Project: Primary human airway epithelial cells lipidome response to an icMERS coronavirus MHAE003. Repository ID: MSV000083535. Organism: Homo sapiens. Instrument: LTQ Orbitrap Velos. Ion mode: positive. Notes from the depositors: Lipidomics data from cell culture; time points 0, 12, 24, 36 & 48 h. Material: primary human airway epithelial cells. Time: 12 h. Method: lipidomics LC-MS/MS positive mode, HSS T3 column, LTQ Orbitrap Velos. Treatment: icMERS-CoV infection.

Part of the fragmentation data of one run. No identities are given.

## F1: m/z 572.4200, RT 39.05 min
- vs (> 50 %): 100.1122
- m (4–15 %): 417.2550, 473.3177, 514.3442

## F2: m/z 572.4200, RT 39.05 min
- vs (> 50 %): 473.4836, 514.5153
- m (4–15 %): 554.6492

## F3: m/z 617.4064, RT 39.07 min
- vs (> 50 %): 561.3521, 599.6707
- s (15–50 %): 505.5850, 557.7667, 559.6245, 600.7799
- m (4–15 %): 144.1581, 333.2810, 341.4102, 473.5499, 475.5501, 503.6561, 504.6613, 521.9037, 542.6963, 554.6429, 558.6725, 571.6144, 572.4637, 581.6269, 585.6089, 598.7997

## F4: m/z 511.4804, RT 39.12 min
- vs (> 50 %): 494.6774
- s (15–50 %): 140.1328, 213.2458, 477.6588, 478.6938
- m (4–15 %): 455.3874, 493.5894

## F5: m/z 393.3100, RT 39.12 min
- vs (> 50 %): 310.0358, 376.4560
- s (15–50 %): 281.3499, 366.1934
- m (4–15 %): 137.0948, 151.1436, 364.2415

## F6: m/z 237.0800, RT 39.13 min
- vs (> 50 %): 116.9681, 195.0360
- m (4–15 %): 134.9786, 237.0831

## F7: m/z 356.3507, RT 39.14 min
- vs (> 50 %): 282.3158, 284.3316, 310.3470, 338.3426
- s (15–50 %): 95.0857, 97.1014, 100.0758, 109.1014, 111.1170, 114.0916, 121.1012, 135.1170, 149.1326, 156.1748, 184.2061, 212.2372, 240.2686, 300.3263, 303.3051, 321.3150, 326.3418
- m (4–15 %): 111.0805

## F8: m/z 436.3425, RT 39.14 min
- vs (> 50 %): 138.0912, 296.2945
- s (15–50 %): 149.0267
- m (4–15 %): 97.0648, 123.0805, 141.0912, 154.1225, 179.1064, 196.1328, 338.3055, 380.2829, 418.3712

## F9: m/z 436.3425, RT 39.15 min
- vs (> 50 %): 419.4597
- m (4–15 %): 391.2980

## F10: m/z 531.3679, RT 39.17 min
- vs (> 50 %): 459.6532, 471.5052, 475.5230, 513.7519
- s (15–50 %): 233.2481, 263.2040, 375.6602, 376.4321, 384.6920, 454.7166, 455.5201, 468.8100, 473.6746, 485.7046, 495.6701, 513.0446, 514.6161
- m (4–15 %): 231.2826, 246.2422, 281.9451, 445.5107, 515.7458

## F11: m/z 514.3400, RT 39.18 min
- vs (> 50 %): 514.3441
- s (15–50 %): 402.2189, 458.2816
- w (≤ 4 %): 140.1434, 141.1469, 326.1875

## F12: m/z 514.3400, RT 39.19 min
- vs (> 50 %): 458.4075
- s (15–50 %): 402.3513
